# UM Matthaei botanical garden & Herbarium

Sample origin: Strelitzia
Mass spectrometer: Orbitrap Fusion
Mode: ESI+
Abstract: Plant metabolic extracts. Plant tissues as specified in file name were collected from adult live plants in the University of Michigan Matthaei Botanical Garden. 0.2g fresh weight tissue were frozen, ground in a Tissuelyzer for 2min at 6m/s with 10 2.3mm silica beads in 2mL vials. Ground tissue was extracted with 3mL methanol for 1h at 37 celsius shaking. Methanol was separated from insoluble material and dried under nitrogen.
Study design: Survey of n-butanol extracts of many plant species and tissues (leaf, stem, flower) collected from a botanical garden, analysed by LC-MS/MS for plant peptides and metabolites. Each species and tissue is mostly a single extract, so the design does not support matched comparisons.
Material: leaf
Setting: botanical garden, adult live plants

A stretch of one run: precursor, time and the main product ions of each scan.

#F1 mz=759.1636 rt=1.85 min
60.0558 3
73.0250 4
74.9372 4
82.8692 4
170.9956 5
201.0083 6
261.0285 55
273.0018 6
279.0394 16
291.0397 16
321.0488 45
333.0463 8
337.0180 8
351.0601 16
373.6557 5
381.0711 24
399.0805 33
417.0465 100
435.0586 14
441.0916 83
475.0197 6
501.1109 7
642.1188 5
700.7330 6
745.8549 6

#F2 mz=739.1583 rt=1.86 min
143.0929 5
277.0004 100
289.0002 12
295.0092 9
307.0113 30
373.1927 6
397.0434 34
577.8666 6

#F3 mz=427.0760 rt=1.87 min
98.9764 2
158.9967 6
170.9965 10
177.0069 4
182.9969 3
189.0073 11
201.0070 13
207.0173 3
213.0062 2
219.0174 11
231.0179 4
237.0273 6
243.0172 18
247.0121 3
261.0280 100
265.0231 15
273.0277 9
279.0386 53
291.0383 18
309.0495 3
321.0495 37
333.0508 4
351.0597 6
381.0683 4
399.0805 4
427.0760 16

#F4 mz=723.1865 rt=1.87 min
115.0354 3
128.0635 3
219.0172 4
243.0191 4
261.0284 38
273.0287 4
279.0389 16
291.0392 11
321.0493 29
333.0490 5
351.0596 12
381.0705 38
397.8715 4
399.0809 46
399.1319 3
441.0913 100

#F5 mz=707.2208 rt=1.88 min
95.8765 7
151.9178 7
336.9434 16
336.9807 13
337.0434 9
365.1055 100
646.2738 8

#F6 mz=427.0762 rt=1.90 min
98.9761 2
110.9764 2
158.9964 5
170.9960 12
174.8282 3
177.0056 4
182.9962 3
189.0069 12
197.0342 2
201.0071 13
205.0010 2
207.0178 3
219.0179 12
221.2813 2
231.0177 5
237.0281 7
243.0178 19
247.0131 3
261.0280 100
261.0558 5
265.0235 17
273.0284 8
279.0385 56
287.7039 3
291.0390 22
302.0547 3
309.0484 3
321.0493 39
321.0854 5
333.0501 5
336.9615 3
336.9954 4
337.0554 2
351.0576 6
399.0797 5
427.0738 19

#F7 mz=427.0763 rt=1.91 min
60.9458 2
72.9997 2
148.9335 4
170.9965 11
177.0073 4
182.9960 4
189.0073 11
201.0070 9
205.0017 5
217.9099 3
219.0177 13
237.0286 5
243.0172 16
261.0280 100
265.0233 10
273.0280 9
279.0388 59
291.0379 22
303.3254 4
321.0493 35
351.0596 5
399.0903 5
427.0771 16

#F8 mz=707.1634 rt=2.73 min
149.8567 4
256.8281 4
286.1687 5
316.2184 5
355.0697 70
373.0810 70
391.0464 100
693.8526 4
695.4384 5

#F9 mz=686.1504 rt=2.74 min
60.0696 4
81.1144 4
96.8913 4
130.1602 5
181.8021 4
198.9393 4
268.0020 11
304.0030 14
336.9230 8
336.9579 5
337.0156 4
370.0344 100
371.0429 28
524.0979 5
670.8515 5

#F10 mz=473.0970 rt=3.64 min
80.8682 5
158.9966 13
177.0069 12
307.0480 47
325.0593 100
328.1486 6
336.8793 12
336.9161 10
343.0704 10
353.7831 7
367.0707 15

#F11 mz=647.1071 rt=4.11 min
168.9171 8
237.0072 12
255.0172 9
331.0484 14
337.0348 8
339.0172 19
345.0283 17
348.1244 9
349.0613 12
357.0282 100
363.0382 10
375.0389 30
388.3780 8
447.0374 12
449.0545 12
465.0493 40
475.0706 24
483.0607 37
493.0824 16
511.0580 12
601.1005 10

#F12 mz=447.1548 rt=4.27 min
67.9920 2
79.0323 2
107.0495 7
137.9416 3
270.0759 100
272.0917 12
282.0775 4
336.8316 3
364.1187 4
378.1328 7
380.7162 3
406.1283 99
424.1390 60

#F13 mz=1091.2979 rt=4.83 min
107.0495 100
119.0495 26
123.0440 19
139.0390 15
147.0441 39
151.0388 16
231.0651 86
243.0654 13
245.0444 12
245.0806 10
255.0647 22
273.0756 80
274.0473 34
275.0552 23
275.0909 36
285.0400 13
285.0757 28
287.0553 33
299.0544 10
303.0503 13
363.0862 9
367.0801 9
377.1005 18
380.0892 9
391.0808 94
393.0977 47
401.1037 17
403.0810 36
405.0961 9
409.0903 27
411.1091 20
421.0902 47
433.0927 13
545.1440 10
547.1598 19
665.1647 9

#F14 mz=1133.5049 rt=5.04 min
376.0050 5
615.3196 9
657.3268 6
747.2172 6
777.3733 100
795.3772 9
923.4314 35
941.4374 19
1069.4845 18
1087.5018 59

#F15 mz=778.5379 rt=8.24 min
146.9818 10
184.0733 100
500.3944 6
514.4100 3
573.4870 6
595.4696 26
719.4613 19
778.5416 50

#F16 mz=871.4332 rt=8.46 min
143.8130 6
198.9705 9
199.7854 6
280.9412 7
298.9528 20
313.2737 65
333.1509 100
335.2581 42
336.9662 20
346.4255 7
354.9799 25
372.9887 53
385.2067 8
407.1892 21
414.0159 7
479.0041 6
501.2954 8
527.5526 6
533.2553 14
592.2677 20
593.2771 27
611.2206 50
615.1943 25
633.2047 26
871.4405 10
